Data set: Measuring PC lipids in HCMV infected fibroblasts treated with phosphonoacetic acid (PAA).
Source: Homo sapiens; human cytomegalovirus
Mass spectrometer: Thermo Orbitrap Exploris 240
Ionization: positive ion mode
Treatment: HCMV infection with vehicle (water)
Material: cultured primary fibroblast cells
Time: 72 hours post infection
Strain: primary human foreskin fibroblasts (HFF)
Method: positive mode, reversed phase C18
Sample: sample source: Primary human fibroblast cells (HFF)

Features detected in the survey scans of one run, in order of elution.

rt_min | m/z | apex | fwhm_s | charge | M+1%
12.71 | 934.7918 | 1.4e5 | 14 | - | -
12.71 | 726.5022 | 1.4e5 | 32 | - | -
12.71 | 467.4934 | 8.4e4 | 13 | - | -
12.72 | 788.7276 | 4.5e5 | 8 | 1 | 73
12.72 | 1307.2414 | 3.0e5 | 4 | - | -
12.72 | 1065.8823 | 2.6e5 | 5 | 1 | 85
12.72 | 816.7584 | 2.3e5 | 6 | 1 | 70
12.72 | 810.7908 | 2.3e5 | 3 | - | -
12.72 | 550.4099 | 1.0e5 | 10 | - | -
12.72 | 324.2466 | 1.0e5 | 22 | - | -
12.72 | 444.4047 | 9.0e4 | 34 | - | -
12.74 | 1349.2801 | 5.4e5 | 5 | 1 | 97
12.74 | 1355.2394 | 4.3e5 | 5 | 1 | 45
12.74 | 933.8559 | 1.0e5 | 8 | - | -
12.74 | 872.6514 | 7.9e4 | 10 | - | -
12.76 | 972.8948 | 5.5e5 | 10 | 1 | 59
12.76 | 1354.2369 | 3.0e5 | 5 | - | -
12.76 | 866.8175 | 2.1e5 | 10 | 1 | 72
12.76 | 719.4369 | 1.1e5 | 6 | - | -
12.76 | 592.4570 | 1.1e5 | 15 | - | -
12.76 | 520.4358 | 1.0e5 | 49 | - | -
12.77 | 1375.2974 | 7.4e5 | 4 | 1 | 102
12.77 | 717.5946 | 5.2e5 | 5 | 1 | 40
12.77 | 1380.2503 | 3.9e5 | 6 | 1 | 119
12.77 | 986.9101 | 3.6e5 | 11 | 1 | 69
12.77 | 935.8033 | 2.1e5 | 9 | 1 | 70
12.77 | 419.3155 | 1.3e5 | 15 | - | -
12.77 | 488.8722 | 9.3e4 | 70 | - | -
12.77 | 753.5681 | 9.3e4 | 54 | - | -
12.77 | 453.4779 | 9.1e4 | 13 | - | -
12.77 | 437.3453 | 7.2e4 | 9 | - | -
12.77 | 658.5099 | 7.0e4 | 8 | - | -
12.79 | 1014.9414 | 6.4e5 | 11 | 1 | 81
12.79 | 1091.8985 | 3.4e5 | 5 | 1 | 58
12.79 | 942.8484 | 2.4e5 | 8 | 1 | 53
12.79 | 906.8827 | 1.9e5 | 5 | - | -
12.79 | 980.8636 | 1.8e5 | 11 | - | -
12.79 | 878.8528 | 1.7e5 | 7 | 1 | 72
12.79 | 591.4364 | 1.0e5 | 40 | - | -
12.79 | 530.4201 | 9.8e4 | 13 | - | -
